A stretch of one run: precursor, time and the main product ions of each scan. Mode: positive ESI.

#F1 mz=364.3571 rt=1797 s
# W (up to 10%)
163.0901 168.0921 238.2794 248.2239 266.2889 280.2546 294.3039
# M (10 to 30%)
135.0653 149.1556 182.1327 196.1226 210.1769 224.1743 226.9183 265.2729 283.3272
# S (over 30%)
247.2414 282.1973

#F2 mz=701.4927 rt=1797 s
# W (up to 10%)
365.2895 401.3923 458.4796 592.4500 631.7213 639.4352 658.5358 681.4761 682.4703 684.6369
# M (10 to 30%)
364.3946 457.3021 574.4453 591.3775 666.4467
# S (over 30%)
657.5067 665.4280 683.3846

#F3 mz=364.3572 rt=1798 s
# W (up to 10%)
121.1172 177.2158 182.1251 224.0896 226.8383 238.2515 252.2078 294.2219
# M (10 to 30%)
135.0892 149.1940 163.1364 196.1340 210.2018 265.1873 266.2313 308.3247
# S (over 30%)
247.1860 282.2519

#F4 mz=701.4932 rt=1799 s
# W (up to 10%)
658.5101
# M (10 to 30%)
338.3948 364.2845 457.2994 475.2587 573.9929 583.3311 584.1146 591.4360 617.0966 639.5549 655.5095 659.4443 666.4367 684.4698
# S (over 30%)
657.4972 665.4198 683.4231

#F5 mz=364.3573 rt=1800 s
# W (up to 10%)
121.0538 177.2220
# M (10 to 30%)
135.1135 149.0924 163.1593 196.1587 210.1782 224.2264 226.9576 238.1573 247.1179 252.2532 265.2035 266.2615 283.2914 294.2158 308.3250
# S (over 30%)
282.2942

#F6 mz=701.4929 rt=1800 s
# W (up to 10%)
474.4959 475.3654 494.4038 516.3788 541.5356 573.3945 592.4503 655.5829
# M (10 to 30%)
364.4463 574.5476 591.4672 632.8274 658.5140 659.6820 684.5493
# S (over 30%)
657.5176 665.4356 683.4649

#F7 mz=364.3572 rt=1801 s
# W (up to 10%)
128.0809 135.1132 191.2060 223.9885 226.8938 252.2980 294.2769 308.2313
# M (10 to 30%)
149.1263 163.0689 182.1841 196.0772 238.2594 265.1953 280.3181 283.2523
# S (over 30%)
247.2056 282.2181

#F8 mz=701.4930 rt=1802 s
# W (up to 10%)
573.3904 617.5874 639.5643 656.5544 659.5403
# M (10 to 30%)
432.4334 457.3441 557.5613 591.3938 632.0275 633.7324 655.5739 658.5264 666.4867 684.7374
# S (over 30%)
657.4697 665.4352 683.3595

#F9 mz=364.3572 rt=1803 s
# W (up to 10%)
107.1093 111.1010 163.1652 177.1949 182.0786 210.2482 238.1967 252.2813 280.0985 294.2237 322.2006
# M (10 to 30%)
135.0826 196.1599 224.1943 227.0226 247.2838 283.2992
# S (over 30%)
282.2551

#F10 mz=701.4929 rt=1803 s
# M (10 to 30%)
292.1262 320.9861 457.3234 474.4191 475.5171 532.3806 560.5068 640.7897 642.4290 654.8671 655.8094 658.2359 665.6003 681.4465 684.5607
# S (over 30%)
591.6641 657.5021 683.5529

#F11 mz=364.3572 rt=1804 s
# W (up to 10%)
177.1780 182.2307 191.1997 248.3073 280.0971 308.2361
# M (10 to 30%)
196.1389 210.2546 224.2306 227.0179 238.2504 252.1732 265.1848 266.2050 283.2255 294.2910
# S (over 30%)
247.1339 282.2732

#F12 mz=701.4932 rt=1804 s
# M (10 to 30%)
292.2083 376.3365 457.2391 458.2539 474.4510 475.6534 501.2899 541.5940 574.4359 618.4885 632.9908 639.5455 640.4726 658.5521 666.4009
# S (over 30%)
657.4566 665.4030 683.3032

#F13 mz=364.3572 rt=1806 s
# W (up to 10%)
168.1770 182.1765 191.2014 224.2774 238.2413 280.2198
# M (10 to 30%)
121.0514 135.1360 149.1008 196.1672 210.1693 247.2166 265.2338 266.2862 283.2849 294.1544 308.2663
# S (over 30%)
282.2584

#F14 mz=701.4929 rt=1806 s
# W (up to 10%)
474.5327 558.2680 631.8236 639.5779 655.4647 683.0024
# M (10 to 30%)
457.2436 475.3736 557.3772 574.4249 591.4610 640.4727 658.1941 666.6335 684.4368
# S (over 30%)
657.3685 665.3733 683.5267

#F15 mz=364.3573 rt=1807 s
# W (up to 10%)
168.1622 224.1923 252.2216 280.2375 308.3101 322.2507
# M (10 to 30%)
135.1621 163.0907 182.2215 196.1718 210.0723 226.9211 265.2392 266.1833 283.2304 294.1857
# S (over 30%)
247.1828 282.2368

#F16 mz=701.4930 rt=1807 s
# W (up to 10%)
659.5766
# M (10 to 30%)
458.2461 474.2030 574.6289 578.8113 591.5526 600.6030 617.5068 633.2500 654.7887 656.4964 658.7003 666.4994 681.4067
# S (over 30%)
657.5205 665.4948 683.3517 684.5261

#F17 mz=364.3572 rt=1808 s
# W (up to 10%)
168.1698 238.2941 252.2975 294.1577
# M (10 to 30%)
135.1607 149.1794 177.1350 182.1296 196.1735 210.2119 224.2860 227.0197 265.2248 266.2468 283.2292 308.2547
# S (over 30%)
247.1579 282.3061

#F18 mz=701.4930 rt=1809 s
# M (10 to 30%)
338.3352 432.2451 457.2856 474.5287 493.2421 544.5397 574.1678 575.1024 592.5200 615.7196 639.7057 658.7090 659.4386 681.5527 684.5838
# S (over 30%)
657.3438 665.4919 683.4782

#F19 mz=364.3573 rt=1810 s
# W (up to 10%)
121.1579 125.0232 191.1844 238.0707 266.3168 280.2082
# M (10 to 30%)
135.1044 177.1845 196.1001 210.2592 224.1924 226.8738 265.1545 283.1839 294.2624 308.3128
# S (over 30%)
247.3081 282.2798

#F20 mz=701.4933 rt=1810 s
# M (10 to 30%)
457.3594 493.4151 501.3879 502.4191 575.4863 583.9796 591.5454 592.5751 602.2363 655.0629 655.8138 656.4738 684.4859
# S (over 30%)
657.4147 658.3609 665.5707 666.4052 683.5067

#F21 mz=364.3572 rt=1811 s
# W (up to 10%)
121.1553 168.1846 177.1472 182.1780 226.8293 238.2796 280.1564 308.1884
# M (10 to 30%)
135.1700 163.1147 196.1118 210.2162 224.2831 265.2734 266.3102 283.2124
# S (over 30%)
247.1676 282.2244

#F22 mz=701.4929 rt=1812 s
# M (10 to 30%)
458.4539 474.5031 475.5197 574.5323 583.2595 600.5679 616.9443 639.6290 641.2629 654.2946 656.4810 658.6072 684.5228
# S (over 30%)
591.4897 657.5355 665.5500 666.4792 683.5057

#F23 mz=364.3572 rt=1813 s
# W (up to 10%)
168.1477 177.1226 224.1809 238.1935 266.1469 280.3264 295.0620 296.8499 318.8851 322.3573
# M (10 to 30%)
149.1376 182.2360 226.9693 252.2012 265.2576 283.2188
# S (over 30%)
247.2066 282.2909

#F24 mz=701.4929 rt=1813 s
# M (10 to 30%)
365.0499 474.3965 493.4064 564.7779 565.6130 639.3755 641.5225 656.6032 659.5625 666.0013 666.6497 684.4488
# S (over 30%)
457.3773 591.4453 657.3776 658.4311 665.4195 683.4586

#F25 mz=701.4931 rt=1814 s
# W (up to 10%)
474.3128 496.0927 560.6296 617.2726 684.3942
# M (10 to 30%)
457.3303 476.3292 574.4354 575.4843 591.5510 632.7337 639.4812 640.3419 658.4946 666.4367
# S (over 30%)
657.4045 665.5602 683.4001

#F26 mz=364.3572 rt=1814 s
# W (up to 10%)
163.1451 168.1558 182.2210 191.1614 210.2595 226.7699 280.1954 296.7083 322.2610
# M (10 to 30%)
177.1013 196.1476 238.2915 247.2616 265.2288 283.2323 294.2923 308.3669
# S (over 30%)
282.2689

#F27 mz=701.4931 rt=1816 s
# W (up to 10%)
572.4575 644.7430 656.9499
# M (10 to 30%)
431.3428 474.3393 541.4771 584.7504 591.4718 632.3693 632.8773 655.2852 658.6343 666.3826 682.7112
# S (over 30%)
457.2020 657.6119 665.4302 683.4793

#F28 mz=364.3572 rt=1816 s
# W (up to 10%)
165.1517 224.2130 252.3158 280.2229 296.9493
# M (10 to 30%)
135.1414 182.2097 196.2352 210.2070 226.9203 247.2387 248.2587 265.2706 266.1378 283.3503 294.3336 308.3529
# S (over 30%)
282.2726

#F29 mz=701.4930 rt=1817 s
# W (up to 10%)
414.4862 541.4807 546.5018 615.7895 617.3887 640.5596 655.4974
# M (10 to 30%)
457.3858 574.2586 591.5211 657.5314 658.6263 665.1937 665.7008 666.5499 683.1852
# S (over 30%)
683.6955 701.4844

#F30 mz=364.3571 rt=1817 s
# W (up to 10%)
111.0306 168.2102 184.0256 191.2366 210.1617 211.2136 308.3146
# M (10 to 30%)
135.1809 149.0445 196.2383 224.0794 226.9815 265.2859 283.3188 294.2045 296.8322
# S (over 30%)
247.2125 282.2824

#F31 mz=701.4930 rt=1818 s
# W (up to 10%)
305.8087 348.4172 445.2355 475.4382 618.8120 655.3843
# M (10 to 30%)
457.3809 572.3209 573.7635 592.4860 641.5814 658.4197 659.6181 666.4572 684.5879
# S (over 30%)
657.4849 665.4307 683.4083

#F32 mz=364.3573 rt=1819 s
# W (up to 10%)
109.0385 168.1282 177.1870 210.2302 223.9814 227.0551 252.3073 294.2143 296.9815 308.3411 323.3610
# M (10 to 30%)
163.0810 182.2179 196.2017 247.2633 265.1700 322.3634
# S (over 30%)
282.1866

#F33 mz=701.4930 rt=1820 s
# W (up to 10%)
362.2503 589.4266 592.4570
# M (10 to 30%)
419.0421 431.3936 457.4041 458.3543 532.3716 585.2229 591.4629 617.6829 639.3361 659.1794 666.4220 684.6220
# S (over 30%)
657.4556 665.4316 683.4384

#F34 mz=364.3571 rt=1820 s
# W (up to 10%)
149.1183 156.1390 163.1897 168.2069 182.1682 210.2434 252.1561 308.3631 309.1418
# M (10 to 30%)
135.1216 267.1293 280.3206 283.1588 295.2140 296.8333
# S (over 30%)
227.0815 247.2459 282.1930

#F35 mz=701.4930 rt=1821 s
# W (up to 10%)
515.5009 654.5897
# M (10 to 30%)
474.2913 476.6940 519.2363 574.3256 591.3777 600.2709 601.2925 658.7437 659.6233 666.6346 682.3994 684.3282
# S (over 30%)
457.3217 657.4290 665.3770 683.4830

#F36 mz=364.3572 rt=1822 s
# W (up to 10%)
149.1250 224.1476
# M (10 to 30%)
121.0536 135.1518 163.1994 182.1686 196.0908 210.2113 226.9336 247.2630 248.1524 265.0792 266.3143 280.2673 283.3038 294.2935 308.1921
# S (over 30%)
282.2117

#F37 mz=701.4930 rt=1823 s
# W (up to 10%)
458.3387 574.8793 587.2988
# M (10 to 30%)
457.3043 532.3441 573.4385 574.2573 632.4700 633.5198 639.5635 654.8539 655.3909 658.3970 666.6458 684.3966
# S (over 30%)
657.5450 665.4207 683.4606

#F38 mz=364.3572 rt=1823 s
# W (up to 10%)
107.0780 128.1204 190.9447 210.1431 228.7770 251.1587 265.3283 283.2403 294.3570 305.0092 307.8929
# M (10 to 30%)
135.0051 163.2017 196.2219 226.9422 296.8126
# S (over 30%)
247.2606 282.3374

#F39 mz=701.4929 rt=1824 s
# M (10 to 30%)
419.3411 420.4241 433.5235 457.4047 474.3636 532.6927 573.5292 574.5372 591.5295 592.5156 618.6661 631.7704 655.3953 656.8828 657.4941 684.5355
# S (over 30%)
665.5146 683.4213

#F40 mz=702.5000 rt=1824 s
# W (up to 10%)
430.6894 445.0073 457.4650 475.2727 566.4889 574.4664 656.4140 658.6130 667.1534
# M (10 to 30%)
591.5607 639.3794 655.3413 657.5571 665.6267 666.4766 684.4733
# S (over 30%)
683.3884 702.5037

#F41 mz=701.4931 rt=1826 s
# M (10 to 30%)
458.3811 563.7508 573.6147 574.4289 591.5393 632.7499 639.4314 640.4213 654.5217 655.4598 656.3682 658.6860 666.3601 681.5722
# S (over 30%)
657.4911 665.5432 683.4517 684.4215

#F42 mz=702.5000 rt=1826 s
# W (up to 10%)
617.7383 634.8174 658.4438 682.9363
# M (10 to 30%)
429.0323 445.0301 566.7913 573.3845 574.5235 591.6208 632.9019 639.5827 657.5875 659.4983 665.5975 666.4525
# S (over 30%)
683.5443 684.5062

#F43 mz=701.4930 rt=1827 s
# W (up to 10%)
420.3401 431.2678 439.4333 458.2412 518.4947 558.4042 684.3348
# M (10 to 30%)
457.3341 475.2495 574.2302 591.5322 592.4566 639.4335 658.5208 666.5794
# S (over 30%)
657.5966 665.3938 683.4311

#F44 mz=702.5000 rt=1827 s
# W (up to 10%)
428.9771 445.0846 458.4055 474.3041 564.7489 591.5028 592.6048 632.5385 659.6121
# M (10 to 30%)
457.4685 566.7766 574.5226 634.6943 657.3329 666.5316 684.4949
# S (over 30%)
665.4684 683.3660

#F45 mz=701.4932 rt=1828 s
# M (10 to 30%)
341.0595 432.5088 457.3053 475.3919 564.4341 574.5143 591.3633 617.6310 632.5434 639.4302 641.4990 658.3707 659.4814 660.4315 666.4818
# S (over 30%)
657.5881 665.5058 683.3372

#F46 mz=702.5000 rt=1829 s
# W (up to 10%)
355.1249 444.3163 457.4623 498.1841 546.3726 566.8247 584.6396 656.4948 658.2986
# M (10 to 30%)
574.3804 591.3235 632.8242 634.5402 665.5312 666.5803 684.3848
# S (over 30%)
657.5687 683.4913

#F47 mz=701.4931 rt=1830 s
# W (up to 10%)
457.1333 475.3468 500.5655 540.3118 655.2968 655.8389 658.4610
# M (10 to 30%)
474.2869 575.6232 591.4230 617.6605 640.3295 656.5541 665.3930 666.3586
# S (over 30%)
657.4728 683.4361 701.4985

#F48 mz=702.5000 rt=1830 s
# W (up to 10%)
348.2942 429.2726 475.1483 574.5474 575.2094 592.4823 634.5822 659.3839
# M (10 to 30%)
457.2315 566.6550 632.8902 639.3281 657.4946 658.3124 665.5211 666.4723 684.4902
# S (over 30%)
683.4350

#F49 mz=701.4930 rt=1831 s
# W (up to 10%)
560.4697 583.8105 655.7725
# M (10 to 30%)
457.2195 457.8756 474.2718 475.4878 592.6155 640.8632 641.5050 654.6336 658.5244 666.6095 684.4926
# S (over 30%)
591.3856 657.5356 665.5773 683.5338

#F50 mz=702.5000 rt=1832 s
# W (up to 10%)
348.1542 419.1716 430.4722 476.1416 566.6197 573.1590 574.4965 591.1688 592.2501 634.6190 639.5411 658.7000 659.5340 666.5051
# M (10 to 30%)
657.4640 665.4027 684.5826
# S (over 30%)
683.4644

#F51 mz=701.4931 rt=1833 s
# W (up to 10%)
602.3519 659.5031
# M (10 to 30%)
419.3407 457.2805 474.3996 475.5132 493.3700 573.4924 591.5323 617.2562 639.4266 656.5745 658.5133 666.5161 684.2917
# S (over 30%)
657.3997 665.4355 683.4560

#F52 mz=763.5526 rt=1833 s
# M (10 to 30%)
381.2467 393.1413 422.7625 490.2655 575.8524 596.4343 605.1483 647.7556 677.9651 678.9780 709.0151 715.3339 716.9304 720.4094 726.4893
# S (over 30%)
616.8373 626.3408 694.5837

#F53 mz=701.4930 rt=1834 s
# W (up to 10%)
507.9695 574.3499 591.2857 639.5343 640.6163 654.7022 655.5062 658.5076 667.1149 684.5178
# M (10 to 30%)
370.8759 457.4982 656.4261 657.4350 665.3851 666.5405
# S (over 30%)
683.5109 701.5007

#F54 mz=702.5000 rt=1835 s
# W (up to 10%)
370.9167 430.8043 457.2657 461.3671 475.1729 564.9691 584.5594 591.3539 634.6251 667.0402
# M (10 to 30%)
639.4458 657.5005 658.3433 665.4075 666.3886 684.5313
# S (over 30%)
566.6313 683.4287

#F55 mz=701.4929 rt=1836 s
# W (up to 10%)
334.2032 457.5146 475.3636 476.5789 546.4697 574.8514 634.2210 639.5100 640.5132
# M (10 to 30%)
574.0385 591.3720 655.4954 657.4402 665.3690 666.4996 681.4771
# S (over 30%)
683.5424 701.4833

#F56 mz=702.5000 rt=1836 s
# W (up to 10%)
430.8433 457.3294 474.2146 475.2034 516.3960 541.3767 634.7509 639.5287 655.3536 656.0805 656.8639 666.2101
# M (10 to 30%)
591.5372 657.5925 658.6155 665.5173 684.4927
# S (over 30%)
683.3679

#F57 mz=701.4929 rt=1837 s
# W (up to 10%)
496.8698 573.5023 575.4652 615.5793 632.8234 639.4525 655.8060 658.5369 681.3945 684.5418 685.6276
# M (10 to 30%)
574.3080 591.4594 657.4421 665.4865 666.6022
# S (over 30%)
683.4565 701.4824

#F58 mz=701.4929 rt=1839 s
# W (up to 10%)
419.2917 475.3003 532.4417 564.7909 639.3809 656.5188 673.6592
# M (10 to 30%)
476.5686 560.5995 574.3485 591.4062 660.6165 666.6294 684.3564
# S (over 30%)
457.2930 657.5314 665.4778 683.3914

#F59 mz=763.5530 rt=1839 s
# W (up to 10%)
342.8676 422.8612 495.2084 558.8774 584.4130 627.5848 636.6942 695.2028
# M (10 to 30%)
558.1179 574.4156 634.5320 677.8727 689.1407 693.4436 695.8555 704.3150 716.6741
# S (over 30%)
694.5242

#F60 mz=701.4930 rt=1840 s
# M (10 to 30%)
474.2419 501.2422 565.8619 573.5545 574.4825 601.3575 639.5212 640.6126 656.8360 658.3918 659.1063 665.4754 666.6906 684.4298
# S (over 30%)
457.4015 591.5518 657.4375 683.4920

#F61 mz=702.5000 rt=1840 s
# W (up to 10%)
506.9630 518.6067 584.5264 591.4048 599.4575 634.0386 639.4323 640.6985 685.5571
# M (10 to 30%)
474.3243 566.7274 655.5714 657.5812 658.5889 665.3249 666.2228
# S (over 30%)
683.4224 684.5555

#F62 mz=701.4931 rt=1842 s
# M (10 to 30%)
419.3443 457.4054 474.4295 563.5999 573.5578 574.4100 591.5096 592.2316 617.2576 632.7913 639.5541 658.5030 659.7036 666.2496 684.5645
# S (over 30%)
657.5907 665.3116 683.4328

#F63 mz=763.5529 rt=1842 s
# M (10 to 30%)
285.0382 392.8387 490.8087 534.3626 568.7845 642.7869 646.7591 675.7944 677.6874 717.8140 735.2148
# S (over 30%)
355.0343 530.0100 541.1084 626.5817 636.6633 694.5381 695.4838

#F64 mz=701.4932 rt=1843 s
# W (up to 10%)
546.6262
# M (10 to 30%)
350.3647 365.3962 419.3089 457.2956 475.3927 557.5497 574.1887 591.4946 592.6464 600.3895 632.9246 655.6013 658.4373 666.5732
# S (over 30%)
657.4597 665.4360 683.4396

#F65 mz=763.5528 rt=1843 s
# W (up to 10%)
610.1370 633.3808 705.5439
# M (10 to 30%)
521.0382 534.5261 607.5552 613.9519 635.5436 697.3280 703.1526 716.6369 717.7479 729.3541
# S (over 30%)
427.1039 559.1360 626.8440 694.3150 695.0312

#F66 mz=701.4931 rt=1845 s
# W (up to 10%)
431.2670 540.5438 575.2633 615.0034 655.5545
# M (10 to 30%)
457.2770 565.0070 574.4353 591.4664 600.4764 631.6833 658.5775 659.6462 666.4478
# S (over 30%)
657.4719 665.4648 683.4712 701.4881

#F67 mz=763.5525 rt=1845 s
# M (10 to 30%)
515.4940 644.1498 645.5748 679.0263 710.0259
# S (over 30%)
430.0453 495.3826 498.6076 500.0171 596.5195 636.7066 693.6678 694.5974 703.6495 705.2912 716.3343 716.9514 741.1561

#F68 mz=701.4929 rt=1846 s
# W (up to 10%)
431.2998 564.6422 574.5742 656.5847
# M (10 to 30%)
474.5265 475.3037 591.6274 600.7265 633.6647 637.4045 659.4009 684.5057
# S (over 30%)
457.3453 639.6253 657.4536 665.4631 666.3942 683.3967

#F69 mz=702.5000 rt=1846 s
# W (up to 10%)
362.9218 475.4096 541.5380 591.5055 632.8925 639.3151 655.5018 658.3868 666.5933
# M (10 to 30%)
430.8447 564.6692 566.6517 634.8054 657.4538 665.4309 684.4075
# S (over 30%)
683.4743 702.4972

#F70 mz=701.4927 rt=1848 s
# W (up to 10%)
457.3144 474.5306 540.9778 560.2114 574.5146 591.5087 618.7437 631.6880 633.0458 658.4832 681.4781 684.7380
# M (10 to 30%)
654.7103 657.5853 666.5806
# S (over 30%)
665.4527 683.4353 701.5013

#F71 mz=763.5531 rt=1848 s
# M (10 to 30%)
422.7651 455.7416 559.0078 617.6939 678.8441 705.4417
# S (over 30%)
491.0284 567.3279 610.4033 624.6978 626.4690 635.7744 676.8457 694.1588 694.9725 698.9982 717.1873 724.9617

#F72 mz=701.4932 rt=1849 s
# M (10 to 30%)
518.2708 532.3831 557.5932 573.4214 574.4043 592.4869 632.1589 639.5872 641.2507 656.3967 658.6049 666.5662 684.1530
# S (over 30%)
457.2426 591.4128 657.4690 665.5741 683.4798

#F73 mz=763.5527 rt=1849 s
# M (10 to 30%)
618.2068 717.0090
# S (over 30%)
435.2287 455.9143 490.8429 558.8266 626.4433 626.9497 634.2639 642.5113 646.9259 671.0687 694.3682 694.9338 704.3450 704.9820 705.5900 716.2308

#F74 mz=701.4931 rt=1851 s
# W (up to 10%)
565.5705 617.5488
# M (10 to 30%)
474.5449 540.6032 572.4393 573.3550 574.4310 591.5118 632.5654 642.6035 657.5355 658.6241 659.5976 666.6074 684.4302
# S (over 30%)
457.4377 665.5612 683.4590

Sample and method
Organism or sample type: Thalassiosira pseudonana
Acquired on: Thermo Scientific LTQ FT Ultra
Extract: 90:10 water:acetonitrile
Method: reverse phase LC, LTQ FT Ultra, ESI positive
Data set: MetaboLights MTBLS144 - GNPS Dissolved organic matter produced by Thalassiosira pseudonana
Repository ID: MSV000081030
